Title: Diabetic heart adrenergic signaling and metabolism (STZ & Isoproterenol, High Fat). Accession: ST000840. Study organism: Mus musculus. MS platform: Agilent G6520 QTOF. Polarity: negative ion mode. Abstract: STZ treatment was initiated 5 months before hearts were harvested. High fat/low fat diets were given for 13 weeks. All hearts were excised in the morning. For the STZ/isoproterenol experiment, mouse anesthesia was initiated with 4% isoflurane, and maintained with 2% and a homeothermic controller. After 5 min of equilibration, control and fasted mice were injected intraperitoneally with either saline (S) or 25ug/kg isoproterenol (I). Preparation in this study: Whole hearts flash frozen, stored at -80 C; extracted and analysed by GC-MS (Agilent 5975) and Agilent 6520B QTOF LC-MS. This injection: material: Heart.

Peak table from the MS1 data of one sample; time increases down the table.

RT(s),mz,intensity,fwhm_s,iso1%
697,180.926,6.1e2,10,-
698,275.053,6.1e2,19,-
699,163.025,1.1e3,22,-
699,489.278,6.8e2,8,-
699,503.280,6.1e2,9,-
699,488.269,5.9e2,18,-
700,461.277,9.7e2,42,-
700,433.290,8.5e2,11,-
700,501.266,7.5e2,37,-
701,329.093,8.6e2,8,-
701,316.066,6.5e2,32,-
701,275.106,6.4e2,23,-
702,176.896,7.9e2,19,-
702,407.275,6.5e2,10,-
704,1112.981,9.7e2,10,-
704,486.252,6.8e2,13,-
704,288.070,6.4e2,26,-
705,101.025,6.2e2,18,-
706,447.274,8.2e2,16,-
706,472.253,6.6e2,36,-
706,248.046,5.7e2,9,-
707,405.155,1.0e3,8,-
708,367.242,6.8e2,19,-
709,501.270,6.8e2,14,-
709,828.990,6.3e2,87,-
709,503.270,5.7e2,9,-
713,199.805,1.1e3,144,-
714,174.956,9.6e2,23,-
714,501.263,7.4e2,17,-
714,331.102,7.0e2,16,-
714,473.280,6.2e2,10,-
714,195.910,5.9e2,13,-
715,1122.020,8.6e2,133,-
715,489.283,7.1e2,7,-
715,603.963,5.8e2,41,-
717,272.886,9.8e2,11,-
717,635.349,6.4e2,17,-
717,402.136,5.9e2,16,-
718,327.030,1.1e3,13,-
718,489.279,8.9e2,11,-
718,389.122,5.7e2,18,-
719,195.032,5.7e2,27,-
720,339.035,9.4e2,47,-
720,170.833,8.1e2,61,-
720,192.070,6.6e2,24,-
720,211.080,6.2e2,12,-
721,276.052,9.8e2,40,-
721,503.277,7.1e2,27,-
721,317.098,6.0e2,11,-
722,519.111,1.1e3,49,-
722,233.047,6.7e2,9,-
722,250.980,5.7e2,14,-
723,214.915,9.6e2,26,-
723,447.267,7.6e2,14,-
723,329.089,7.3e2,9,-
723,291.099,6.1e2,9,-
724,347.090,8.2e2,14,-
724,275.107,7.1e2,7,-
725,164.837,6.5e2,38,-
727,473.283,5.9e2,11,-
727,515.286,5.8e2,12,-
728,421.227,9.2e2,32,-
728,388.135,8.7e2,71,-
728,503.270,8.7e2,19,-
729,285.101,7.4e2,7,-
729,513.288,6.4e2,15,-
729,257.924,5.8e2,10,-
730,248.975,9.0e2,35,-
730,211.078,6.7e2,44,-
730,458.226,5.7e2,23,-
731,292.894,8.6e2,19,-
731,472.252,7.0e2,24,-
731,486.245,5.7e2,16,-
732,517.278,6.3e2,30,-
733,176.982,7.8e2,19,-
733,463.276,6.1e2,9,-
733,635.361,6.0e2,16,-
734,271.098,6.3e2,17,-
734,581.366,6.1e2,40,-
735,691.976,6.1e2,92,-
737,529.287,6.8e2,45,-
738,488.272,7.3e2,16,-
739,263.010,7.0e2,11,-
740,1017.962,7.3e2,62,-
740,389.124,5.8e2,19,-
742,329.092,7.3e2,17,-
742,501.263,6.1e2,14,-
742,289.064,6.1e2,9,-
743,248.043,6.9e2,21,-
743,233.045,6.5e2,7,-
744,637.210,6.8e2,27,-
745,288.068,6.4e2,32,-
746,444.137,6.8e2,36,-
746,268.899,5.9e2,13,-
746,391.276,5.7e2,11,-
747,292.890,7.9e2,16,-
747,828.990,7.8e2,43,-
748,214.914,9.3e2,12,-
748,475.294,6.6e2,9,-
748,285.097,6.5e2,32,-
748,209.936,6.2e2,35,-
748,521.112,6.1e2,69,-
749,405.163,1.0e3,16,-
749,519.112,7.2e2,8,-
749,134.972,6.6e2,16,-
750,177.039,7.3e2,11,-
750,331.103,6.4e2,9,-
750,486.258,6.2e2,5,-
751,515.280,7.9e2,22,-
751,326.031,7.0e2,21,-
751,268.905,6.1e2,15,-
751,172.833,6.0e2,30,-
752,275.106,6.2e2,16,-
752,299.819,6.1e2,28,-
752,673.361,6.0e2,24,-
753,255.821,9.2e2,27,-
753,219.846,8.1e2,22,-
753,257.819,7.5e2,26,-
753,192.069,7.5e2,23,-
753,389.119,6.2e2,24,-
754,461.274,1.3e3,38,-
754,581.372,6.4e2,14,-
754,445.225,6.2e2,14,-
754,531.283,5.9e2,17,-
755,486.249,5.9e2,19,-
756,289.066,7.0e2,8,-
756,253.021,6.1e2,8,-
757,673.367,7.3e2,33,-
757,156.947,6.2e2,29,-
759,472.245,6.7e2,14,-
760,174.954,9.0e2,6,-
760,287.912,8.8e2,47,-
761,214.916,1.1e3,13,-
761,501.269,1.0e3,25,-
761,276.053,8.7e2,17,-
761,257.822,6.5e2,23,-
761,517.278,6.0e2,16,-
762,276.049,6.3e2,17,-
762,661.369,6.0e2,35,-
763,170.833,6.0e2,10,-
763,530.298,5.8e2,27,-
764,283.262,1.2e3,6,-
764,339.035,1.1e3,97,-
764,275.109,7.9e2,10,-
764,828.998,7.6e2,5,-
765,515.280,8.7e2,43,41
765,329.094,6.4e2,29,-
766,174.956,9.4e2,46,-
766,991.945,8.8e2,6,35
766,442.134,8.4e2,7,-
766,473.282,7.3e2,39,-
766,527.281,6.0e2,24,-
767,196.904,1.2e3,66,-
767,421.226,1.0e3,40,-
768,174.060,8.7e2,35,-
768,318.147,5.8e2,27,-
769,196.906,1.2e3,7,-
769,274.880,6.7e2,7,-
769,326.029,6.0e2,24,-
769,435.277,6.0e2,5,-
770,195.038,7.0e2,5,-
770,432.266,6.7e2,22,-
771,635.359,6.9e2,46,-
771,1009.999,6.6e2,23,-
772,120.038,7.0e2,49,-
773,287.912,1.1e3,13,-
773,416.270,9.5e2,88,-
774,116.967,1.3e3,18,-
774,447.274,1.1e3,75,-
776,327.024,1.2e3,72,-
776,462.270,6.5e2,12,-
777,581.364,8.8e2,49,-
777,195.041,6.9e2,13,-
777,391.286,6.6e2,13,-
777,161.843,6.3e2,14,-
777,444.247,6.2e2,10,-
778,519.112,8.0e2,24,-
778,635.347,6.5e2,15,-
779,174.954,1.1e3,18,-
779,347.092,9.8e2,48,-
779,470.255,9.5e2,45,-
779,991.953,7.8e2,16,-
779,317.095,7.4e2,15,-
780,176.897,1.3e3,88,-
780,442.134,6.9e2,12,-
780,390.248,5.9e2,8,-
782,138.941,8.9e2,61,-
782,276.054,8.4e2,12,-
782,289.065,7.8e2,20,-
782,274.880,6.7e2,13,-
783,513.286,6.3e2,8,-
783,170.834,6.0e2,13,-
783,432.261,5.9e2,25,-
784,208.070,6.9e2,9,-
785,472.252,7.3e2,29,-
785,155.948,6.4e2,37,-
786,116.930,1.2e3,118,-
786,390.253,8.7e2,46,-
786,517.279,6.3e2,17,-
786,299.822,6.2e2,24,-
787,275.107,6.7e2,14,-
788,283.265,1.2e3,142,-
788,463.274,9.4e2,20,-
788,391.275,6.3e2,30,-
788,643.355,6.0e2,20,-
789,249.039,1.2e3,35,-
789,176.983,7.1e2,30,-
789,289.069,6.7e2,7,-
790,297.824,8.8e2,65,-
790,255.821,7.6e2,7,-
790,663.350,5.8e2,42,-
792,991.952,8.8e2,20,-
794,287.912,1.3e3,21,-
794,435.284,7.1e2,24,-
794,513.298,6.4e2,15,-
794,211.078,6.2e2,24,-
794,164.836,6.0e2,49,-
794,617.349,6.0e2,51,-
794,366.887,5.8e2,14,-
795,421.227,1.0e3,41,-
796,1112.986,1.2e3,157,-
798,347.086,8.5e2,7,-
798,463.285,7.0e2,8,-
800,248.973,9.3e2,126,-
801,289.064,7.0e2,9,-
802,475.291,6.2e2,7,-
802,517.271,5.9e2,15,-
803,116.962,1.1e3,9,-
803,470.255,9.0e2,20,42
804,432.265,7.4e2,32,-
804,156.946,7.1e2,19,-
804,519.114,6.5e2,45,-
804,170.833,6.1e2,63,-
805,347.091,8.3e2,80,-
805,259.919,6.0e2,15,-
806,176.046,1.0e3,29,-
806,312.907,8.8e2,63,-
806,276.048,7.2e2,9,-
807,1010.005,6.3e2,44,-
808,463.272,9.0e2,10,-
808,1017.961,8.4e2,65,-
808,491.271,7.0e2,11,-
809,314.909,5.9e2,12,-
811,249.036,9.3e2,10,-
811,255.824,8.7e2,22,-
811,513.291,7.5e2,21,-
811,211.081,6.9e2,7,-
812,517.280,7.1e2,6,-
812,156.949,6.4e2,6,-
813,327.025,1.1e3,47,-
813,336.896,8.7e2,19,-
813,529.288,7.4e2,40,-
813,176.981,7.0e2,9,-
814,442.139,1.0e3,47,-
814,661.365,5.9e2,24,-
815,219.846,1.1e3,51,-
815,268.903,9.5e2,52,-
815,444.240,6.9e2,13,-
815,195.033,6.6e2,19,-
816,505.272,7.6e2,24,-
816,161.843,6.1e2,43,-
816,170.836,6.0e2,8,-
816,164.839,6.0e2,12,-
816,311.908,5.9e2,11,-
817,405.160,1.1e3,68,-
817,711.940,7.4e2,53,-
817,475.300,6.8e2,11,-
817,486.249,6.3e2,9,-
817,138.938,6.0e2,8,-
818,310.902,1.0e3,8,-
818,472.251,7.8e2,14,-
818,275.105,6.4e2,8,-
818,316.063,5.8e2,21,-
821,289.065,6.4e2,5,-
821,192.070,6.3e2,29,-
822,274.882,7.8e2,44,-
822,486.253,7.1e2,7,-
822,448.262,6.2e2,20,-
823,287.912,1.3e3,47,-
823,331.103,6.1e2,5,-
824,488.283,9.7e2,30,-
824,673.363,8.3e2,59,-
824,270.895,7.1e2,8,-
825,290.906,6.5e2,61,-
825,275.108,6.2e2,10,-
826,174.959,1.3e3,19,-
826,263.008,7.8e2,45,-
826,297.823,7.8e2,19,-
827,991.953,7.9e2,46,-
827,529.288,6.3e2,28,-
828,421.229,8.5e2,18,-
828,211.079,6.2e2,18,-
828,699.375,5.9e2,35,-
829,233.044,7.5e2,11,-
829,490.281,6.3e2,15,-
829,637.348,6.1e2,18,-
829,505.281,5.8e2,12,-
830,515.282,8.1e2,12,-
831,257.925,9.6e2,44,-
831,297.826,7.6e2,5,-
832,491.268,7.4e2,11,-
833,312.907,8.9e2,37,-
833,459.309,8.3e2,31,-
833,366.885,7.6e2,43,-
833,444.247,7.6e2,9,-
833,274.884,6.0e2,8,-
835,462.279,7.6e2,13,-
835,339.032,7.5e2,11,-
835,188.940,6.8e2,31,-
835,195.033,6.6e2,21,-
835,711.943,6.6e2,29,-
836,162.840,1.4e3,25,-
836,276.052,5.9e2,25,-
837,501.267,1.1e3,92,-
837,617.346,5.7e2,38,-
838,174.060,9.4e2,37,-
839,249.037,9.8e2,46,-
839,473.278,8.9e2,43,-
839,531.288,5.9e2,19,-
839,490.289,5.7e2,10,-
840,432.268,9.1e2,20,-
840,297.826,7.5e2,9,-
840,274.879,7.4e2,6,-
840,289.908,6.7e2,32,-
840,491.274,6.2e2,12,-
841,404.231,6.0e2,19,-
841,311.908,5.9e2,16,-
842,176.046,1.1e3,110,-
842,132.869,9.0e2,23,-
842,257.820,7.8e2,22,-
842,673.365,7.0e2,10,-
843,268.902,1.1e3,43,-
843,156.947,9.1e2,27,-
843,299.821,7.6e2,26,-
843,274.884,6.3e2,8,-
844,250.983,6.1e2,34,-
845,364.893,9.9e2,9,-
845,938.999,9.4e2,66,-
845,255.822,8.8e2,42,-
845,273.884,8.0e2,59,-
845,475.300,7.3e2,44,-
845,326.027,6.4e2,8,-
846,138.941,1.1e3,41,-
846,617.352,7.3e2,20,-
846,517.272,6.3e2,14,-
847,513.299,7.9e2,13,-
848,459.305,7.4e2,14,-
848,155.945,6.2e2,8,-
848,365.226,5.8e2,10,-
848,404.236,5.8e2,15,-
849,297.822,8.5e2,9,-
849,488.279,8.5e2,13,-
849,517.280,7.0e2,8,-
849,673.356,6.5e2,5,-
849,276.051,6.1e2,19,-
850,233.046,8.9e2,9,-
850,477.285,6.4e2,12,-
850,293.892,6.1e2,30,-
851,490.292,5.8e2,11,-
852,463.277,9.5e2,44,-
853,405.162,9.3e2,21,-
853,289.911,7.5e2,8,-
854,473.279,6.1e2,5,-
855,275.107,8.8e2,22,-
855,673.365,7.8e2,7,-
856,416.270,9.8e2,138,-
856,579.017,6.3e2,10,-
856,444.240,5.9e2,13,-
857,541.269,1.0e3,7,-
857,635.967,9.3e2,12,-
858,541.257,1.2e3,8,-
858,566.048,7.7e2,13,-
858,448.006,7.5e2,8,-
858,778.017,7.3e2,13,-
858,548.043,6.5e2,7,-
859,598.013,1.4e3,12,31
859,156.944,9.1e2,16,-
859,766.070,5.8e2,13,-
860,272.958,1.1e3,9,-
860,263.006,1.1e3,25,-
860,346.067,9.0e2,7,-
860,584.016,8.7e2,11,-
861,644.028,8.8e2,13,-
862,116.964,1.3e3,58,-
863,673.358,6.4e2,7,-
864,515.287,7.5e2,25,-
865,195.033,6.9e2,75,-
865,418.238,5.8e2,32,-
866,141.015,9.6e2,6,-
866,448.271,6.9e2,29,-
867,347.087,6.0e2,20,-
868,327.023,9.6e2,9,-
868,673.372,6.8e2,15,-
868,289.063,5.9e2,17,-
868,490.293,5.7e2,13,-
870,404.238,8.4e2,12,-
870,188.939,6.9e2,35,-
870,255.822,6.4e2,7,-
871,470.257,6.9e2,53,-
871,199.805,6.7e2,21,-
